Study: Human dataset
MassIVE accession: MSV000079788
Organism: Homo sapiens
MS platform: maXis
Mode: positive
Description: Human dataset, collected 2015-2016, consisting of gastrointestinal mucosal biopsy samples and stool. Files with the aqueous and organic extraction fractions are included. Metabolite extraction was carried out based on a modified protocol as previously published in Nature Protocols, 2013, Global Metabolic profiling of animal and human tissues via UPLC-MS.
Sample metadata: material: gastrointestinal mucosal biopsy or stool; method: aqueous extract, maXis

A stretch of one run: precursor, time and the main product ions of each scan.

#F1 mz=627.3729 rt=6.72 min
126.091 4
150.091 6
180.101 7
192.102 62
193.105 9
210.112 100
211.115 12
335.196 39
336.199 7

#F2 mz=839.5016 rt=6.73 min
168.101 6
177.052 6
180.101 30
181.103 4
293.187 4
305.186 5
420.197 4
464.256 5
467.240 4
517.318 5
527.280 4
547.320 4
589.335 13
590.346 13
595.342 7
642.403 9
714.412 8
715.424 22
716.434 14
717.446 6
837.497 8
839.502 100

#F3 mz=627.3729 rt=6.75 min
126.091 4
150.092 8
180.101 11
192.102 78
193.105 7
210.112 100
211.114 15
212.115 4
317.185 3
335.194 48
336.197 12
344.172 4
468.247 7
469.245 3
470.256 4
470.263 3
593.329 6
594.340 5
624.034 8
625.349 4

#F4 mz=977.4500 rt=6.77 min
168.099 15
177.055 29
180.102 100
293.185 15
305.183 36
306.190 18
410.123 11
479.261 13
595.348 26
615.316 17
617.305 15
617.326 14
707.261 13
783.391 25
784.388 18
816.341 12
817.362 23
941.422 13
942.431 12
959.437 29
960.447 24
977.452 16

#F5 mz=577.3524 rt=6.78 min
126.094 7
133.063 8
165.019 14
166.088 14
168.104 13
180.103 24
230.120 8
268.140 7
275.177 11
283.055 10
285.075 27
293.183 9
330.094 10
405.233 8
450.151 11
454.172 8
505.334 51
506.339 10
561.347 7
575.317 11
575.324 12
577.351 100

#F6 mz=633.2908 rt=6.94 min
166.084 4
177.053 3
180.101 31
285.157 13
286.162 4
287.173 4
299.135 6
301.157 4
305.185 3
311.138 7
315.163 5
327.128 6
345.143 100
422.239 3
446.206 9
447.209 5
462.198 5
464.216 9
465.219 3
488.173 4
506.177 8
510.230 3

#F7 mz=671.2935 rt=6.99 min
126.092 9
166.086 7
168.101 10
177.054 15
178.059 4
180.101 100
181.107 13
246.076 80
247.079 13
248.087 11
285.112 4
293.184 5
305.184 15
345.217 6
354.133 4
379.118 4
396.143 25
397.145 4
528.196 7
546.211 15
547.210 8
669.374 4

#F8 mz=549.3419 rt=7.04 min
126.091 3
132.079 3
134.096 21
150.091 3
180.102 100
181.105 14
255.148 7
257.165 43
258.167 5
299.173 11
300.182 5
301.185 3
305.184 6
422.244 5
424.255 4
426.274 5
547.355 7

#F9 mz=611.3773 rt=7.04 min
126.092 4
134.096 5
168.103 4
177.055 3
180.101 12
194.118 100
195.121 10
319.201 28
320.204 5
468.246 3
593.335 3

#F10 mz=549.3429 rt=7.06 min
134.096 19
180.102 100
181.105 14
257.165 38
258.166 6
299.175 4
300.182 8
301.187 5
305.185 4
422.243 3
424.256 4
547.357 3
549.346 4

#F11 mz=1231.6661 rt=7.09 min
180.102 3
305.187 3
331.134 7
349.144 11
367.154 6
385.140 4
456.217 11
457.216 4
466.238 4
510.227 47
511.230 13
635.311 100
636.315 35
637.317 9
1231.668 56

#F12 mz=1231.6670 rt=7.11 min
305.185 4
331.132 8
349.142 9
367.154 4
385.144 3
456.215 16
457.221 4
466.240 3
510.226 49
511.228 15
512.232 5
635.312 100
636.314 40
637.317 8
927.495 4
1231.667 61

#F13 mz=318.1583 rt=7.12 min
109.106 5
120.081 9
121.087 8
133.105 7
134.096 6
137.117 5
138.090 13
159.115 5
162.058 8
162.093 5
180.102 100
181.106 9
188.034 6
194.118 8
206.048 57
207.052 4
222.047 8
224.060 21
242.071 15
244.105 5
257.234 5
313.121 5

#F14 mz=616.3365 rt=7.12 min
148.073 11
180.102 43
181.106 5
202.084 55
315.168 100
316.170 7
327.168 22
331.132 8
349.142 9
367.152 5
456.216 5
510.226 7

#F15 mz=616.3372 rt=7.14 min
148.074 11
180.102 39
181.105 4
202.084 49
203.086 4
315.168 100
316.170 7
327.167 25
331.133 7
349.142 10
367.153 6
456.218 4
510.225 6

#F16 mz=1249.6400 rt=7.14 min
180.100 4
305.186 3
472.190 6
649.282 4
650.281 5
651.282 100
652.285 45
653.284 96
654.284 40
655.279 42
656.282 12
657.277 5
1247.643 4
1249.641 6

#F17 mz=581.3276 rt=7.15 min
126.093 3
169.071 2
180.101 16
181.105 4
189.126 3
257.163 5
287.165 3
325.152 3
349.146 3
368.172 3
422.238 4
456.246 3
457.315 4
521.227 3
523.326 4
546.312 6
563.317 21
564.318 8
565.326 3
579.339 5
579.349 4
581.328 100

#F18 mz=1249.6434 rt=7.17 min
180.102 7
526.202 4
596.352 3
650.286 6
651.283 94
652.286 39
653.282 100
654.285 37
655.280 32
656.281 13
657.276 7
1247.639 7
1249.644 7

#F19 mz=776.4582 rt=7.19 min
180.102 97
181.105 10
303.169 6
305.185 15
359.195 26
360.199 6
484.280 100
485.282 30
486.286 5

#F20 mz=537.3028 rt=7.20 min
109.102 4
123.116 5
163.115 4
168.102 6
180.101 16
181.107 5
221.157 5
227.142 4
332.131 4
345.175 5
355.252 4
367.153 8
395.176 5
435.193 4
479.293 4
495.303 4
519.289 17
520.293 6
521.321 4
535.315 13
535.381 13
537.301 100

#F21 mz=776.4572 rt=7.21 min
180.102 100
181.105 13
303.170 6
305.185 11
359.196 28
360.199 8
484.280 100
485.283 32
486.285 5

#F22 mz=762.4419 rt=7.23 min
126.090 6
166.084 7
180.102 100
181.104 10
286.144 5
303.168 4
305.184 15
306.192 4
344.168 3
345.179 34
346.181 10
470.263 93
471.265 36
472.270 8

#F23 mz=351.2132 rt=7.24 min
105.070 17
106.075 14
148.068 14
180.097 10
189.162 11
191.154 14
193.124 11
198.078 10
205.168 9
223.125 10
227.081 9
240.147 10
244.031 11
266.286 10
271.147 13
278.244 12
290.127 12
308.123 16
334.234 10
336.296 13
349.198 11
351.213 100

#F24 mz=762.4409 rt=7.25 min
126.093 4
166.087 3
180.101 100
181.105 12
286.142 6
293.185 4
303.170 5
305.185 15
306.188 3
345.180 40
346.183 8
470.262 89
471.265 36
472.270 4

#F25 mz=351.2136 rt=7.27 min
95.087 12
107.084 14
119.092 17
133.102 12
145.103 13
154.093 13
159.118 9
162.095 14
179.039 9
180.099 21
182.037 10
182.078 9
203.050 10
218.114 9
233.110 9
237.162 12
241.115 16
271.097 11
313.223 9
335.229 9
336.302 19
351.211 100

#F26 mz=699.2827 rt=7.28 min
125.098 2
137.028 4
168.100 3
180.100 8
279.168 4
286.143 3
308.125 13
309.128 4
351.211 4
370.179 2
412.249 4
413.262 4
415.279 5
416.275 3
469.245 2
503.241 3
562.255 22
563.263 21
564.265 10
565.254 2
696.450 2
699.283 100

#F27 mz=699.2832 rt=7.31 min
126.095 8
136.112 7
137.022 5
177.054 5
180.101 33
181.105 7
268.162 5
279.171 11
308.124 48
309.129 12
357.269 5
358.286 5
411.247 7
412.240 5
415.280 25
562.258 20
563.261 21
564.262 6
697.275 5
697.420 9
697.461 6
699.281 100

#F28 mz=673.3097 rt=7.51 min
117.034 3
145.029 24
177.055 100
178.057 13
180.101 11
286.140 5
305.184 29
306.190 8
312.158 3
481.232 7

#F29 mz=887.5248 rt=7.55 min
166.086 3
180.102 65
181.105 10
291.167 7
293.184 5
303.169 19
304.172 6
305.185 42
306.188 8
345.182 4
430.269 100
431.271 30
432.271 7
458.262 3
470.264 61
471.267 18
472.268 4
583.344 5
593.329 7
595.347 63
596.350 27
597.349 6

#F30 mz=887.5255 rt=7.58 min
166.086 6
168.101 3
180.102 60
181.105 9
291.170 5
293.183 7
303.169 28
304.173 6
305.185 45
306.188 10
345.179 4
430.269 100
431.271 25
432.271 4
470.263 65
471.265 20
472.270 4
583.350 5
593.328 5
595.348 75
596.352 27
597.352 9

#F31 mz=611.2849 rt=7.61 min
126.094 1
133.102 1
168.101 3
180.102 6
187.145 1
194.120 2
299.133 1
303.165 1
331.162 1
344.170 1
401.221 1
432.237 1
468.248 2
486.207 2
552.272 3
553.272 2
593.344 1
608.396 2
608.433 1
609.316 3
609.384 2
611.285 100

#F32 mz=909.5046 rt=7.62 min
180.101 18
315.165 11
327.169 20
373.271 8
452.251 100
453.254 23
454.259 9
492.249 22
493.244 10
515.336 14
517.313 23
519.328 35
520.328 9
521.343 22
522.341 8
605.329 24
606.332 12
617.328 79
618.337 29
619.335 8
907.401 8
909.511 49

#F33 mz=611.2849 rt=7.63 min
141.067 1
150.087 1
168.099 2
180.103 6
181.101 3
194.117 5
293.183 1
301.151 2
317.175 1
344.175 2
345.180 1
369.138 2
468.246 2
470.264 2
552.269 5
553.271 3
593.310 1
596.276 1
608.377 2
609.333 3
609.388 6
611.285 100

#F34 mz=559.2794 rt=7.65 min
112.076 31
130.048 22
131.086 21
133.064 25
166.089 24
180.100 48
192.101 35
201.054 52
255.172 29
267.119 20
286.143 21
298.141 52
326.135 22
327.144 28
333.109 23
337.238 39
361.108 27
389.103 28
446.200 32
474.190 100
475.192 23
557.305 22

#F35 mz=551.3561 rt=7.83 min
121.087 3
121.102 3
126.094 3
134.094 5
136.112 32
137.112 4
168.103 4
180.102 100
181.105 11
259.180 18
260.184 4
293.210 3
299.172 7
300.180 14
301.188 10
303.168 9
305.186 4
314.207 4
426.269 12
427.282 4
549.368 9
551.361 9

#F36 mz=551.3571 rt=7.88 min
124.076 4
136.113 58
137.116 6
180.102 100
181.105 13
259.123 5
259.180 51
260.183 8
300.182 4
301.189 7
305.182 6
426.273 15
427.275 5

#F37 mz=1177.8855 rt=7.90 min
339.268 19
340.270 4
357.281 100
357.902 5
358.283 77
359.285 10
375.290 58
376.293 13
393.299 5
767.579 7
768.583 4
785.593 31
786.596 24
787.596 4

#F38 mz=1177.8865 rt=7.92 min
339.268 16
340.271 4
357.281 100
357.903 4
358.283 74
359.285 8
375.290 48
376.292 11
393.299 4
767.579 6
785.593 29
786.596 20
787.597 4

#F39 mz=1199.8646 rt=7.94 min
413.264 9
414.267 3
415.281 100
416.284 24
417.287 4
433.291 10
807.571 15
808.574 10

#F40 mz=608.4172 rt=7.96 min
194.115 5
201.165 5
215.179 7
221.151 9
243.208 6
275.198 7
339.269 6
357.278 100
358.282 32
395.220 6
403.263 6
413.234 12
429.227 13
430.235 8
431.245 41
432.245 10
447.239 12
448.243 5
449.256 40
450.260 12
465.249 5
467.265 14

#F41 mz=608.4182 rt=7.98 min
161.131 6
177.161 6
180.103 6
215.177 6
235.168 8
247.170 7
261.186 6
339.269 6
357.278 100
358.282 23
359.282 8
395.225 7
411.262 6
413.236 20
429.229 18
431.246 44
432.247 14
447.243 21
448.248 7
449.255 47
450.258 8
467.270 13

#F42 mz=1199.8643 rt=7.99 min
413.264 19
414.269 6
415.281 100
416.284 31
417.286 5
433.291 10
434.298 3
807.570 16
808.575 9
809.575 3

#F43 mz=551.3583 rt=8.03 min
136.113 25
180.102 100
181.105 12
259.180 23
260.184 4
301.190 3
305.185 4
426.273 6

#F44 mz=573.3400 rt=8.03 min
146.057 15
148.073 18
202.083 96
203.085 11
269.161 13
281.161 15
283.179 5
315.167 100
316.169 20
317.174 4
323.171 7
327.168 45
328.168 14
357.276 4
448.252 10
449.261 5
571.351 4
573.340 37

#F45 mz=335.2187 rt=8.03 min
91.058 11
105.069 10
108.933 11
119.086 10
129.071 10
131.045 10
131.089 17
135.082 19
145.868 10
149.096 17
149.136 10
159.044 10
159.120 10
163.153 12
171.007 10
183.034 10
187.027 11
189.123 10
189.164 10
196.075 10
238.129 11
335.219 100

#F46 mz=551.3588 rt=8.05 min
136.113 21
180.102 100
181.105 9
259.180 17
260.183 4
301.190 3
305.185 4
426.273 5

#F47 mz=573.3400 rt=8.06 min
146.056 12
148.073 27
149.078 4
180.101 6
202.084 100
203.087 11
269.160 5
281.162 14
283.176 4
315.167 94
316.171 19
323.163 6
327.167 48
328.170 8
357.278 5
448.262 7
571.369 4
573.340 34

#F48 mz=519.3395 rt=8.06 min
123.055 6
133.100 5
136.112 4
141.066 95
142.070 6
145.101 5
184.072 11
261.144 5
264.270 5
417.306 14
418.310 5
431.244 10
449.254 8
450.258 4
459.319 25
460.322 9
500.353 4
501.330 5
516.368 4
517.315 9
517.382 40
519.340 100

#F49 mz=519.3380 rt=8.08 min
95.061 4
123.055 8
141.066 99
142.070 9
149.095 4
184.074 17
185.076 3
261.143 4
263.161 5
264.266 4
417.310 16
418.316 5
431.246 10
432.252 5
449.257 7
450.260 4
459.319 23
460.329 6
516.356 4
517.320 8
517.383 30
519.339 100

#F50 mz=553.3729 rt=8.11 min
136.112 22
180.102 100
181.105 13
259.179 6
305.184 4

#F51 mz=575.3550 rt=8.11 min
146.057 11
148.074 32
180.101 3
202.083 100
203.086 19
281.161 7
283.177 7
315.167 89
316.171 15
327.167 48
328.171 13
448.255 4
452.251 5
573.342 15
575.352 18

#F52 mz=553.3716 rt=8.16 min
136.112 26
137.115 3
180.102 100
181.105 13
259.179 10
260.180 3
261.194 5
301.188 3
305.184 7
426.275 6
551.337 3

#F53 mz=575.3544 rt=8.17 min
146.059 9
148.074 26
168.102 8
180.100 19
201.056 7
202.083 95
203.089 20
213.162 6
240.120 6
279.188 7
281.162 11
283.178 14
315.166 100
316.166 29
317.178 7
327.165 45
328.167 10
344.181 7
429.230 6
563.256 7
573.357 26
575.359 21

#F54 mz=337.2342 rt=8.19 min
51.985 13
107.087 12
119.084 20
123.079 19
151.075 96
152.078 17
159.118 12
174.099 12
191.110 16
203.104 16
211.096 12
229.109 24
233.156 11
234.153 16
241.191 12
242.161 15
247.121 18
265.130 13
266.136 14
321.251 13
335.221 14
337.232 100

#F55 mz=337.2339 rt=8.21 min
134.056 15
151.076 100
152.077 19
159.116 26
173.130 24
180.104 23
187.143 18
189.124 14
191.106 17
211.100 19
211.142 17
216.153 20
217.154 20
224.058 14
224.153 15
229.111 25
247.116 17
257.068 18
266.210 14
321.256 16
335.221 28
337.235 75

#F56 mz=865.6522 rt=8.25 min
187.150 8
189.165 8
191.179 40
201.162 7
203.178 17
205.160 8
219.174 21
221.190 8
247.169 12
299.139 8
339.268 11
357.277 100
358.281 29
409.344 32
410.350 11
425.340 8
427.356 22
437.340 26
438.344 8
455.351 100
456.352 29
473.359 13

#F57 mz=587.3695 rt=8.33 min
95.087 8
122.026 8
130.051 16
130.084 11
144.102 9
149.066 8
159.115 9
168.100 9
180.101 13
181.124 8
192.098 10
257.166 8
263.236 14
299.174 12
305.141 9
364.252 9
365.264 31
415.283 15
428.279 8
458.332 9
585.370 9
587.371 100

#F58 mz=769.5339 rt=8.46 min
165.091 13
166.086 7
180.099 12
328.150 8
423.322 13
424.333 12
441.328 11
590.417 100
591.419 45
592.428 10
606.411 9
606.445 11
608.427 73
609.427 37
625.420 8
626.438 27
627.443 15
715.502 38
716.508 8
733.503 15
734.515 13
767.527 10

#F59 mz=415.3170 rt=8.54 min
105.068 22
109.101 42
119.086 31
133.101 26
135.077 37
135.116 42
147.117 48
149.134 28
161.096 42
163.115 33
163.145 56
173.098 31
173.130 25
175.111 58
175.150 27
189.163 28
197.136 27
237.184 21
397.309 56
398.308 34
413.265 35
415.315 100

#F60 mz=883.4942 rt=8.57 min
165.091 20
166.089 5
168.098 10
180.102 40
299.138 100
300.139 22
301.138 5
305.184 18
306.188 8
345.127 5
413.282 5
451.263 6
457.332 9
464.213 8
475.334 5
589.307 8
590.311 5
591.314 92
592.320 34
593.327 6
880.590 6
881.565 5
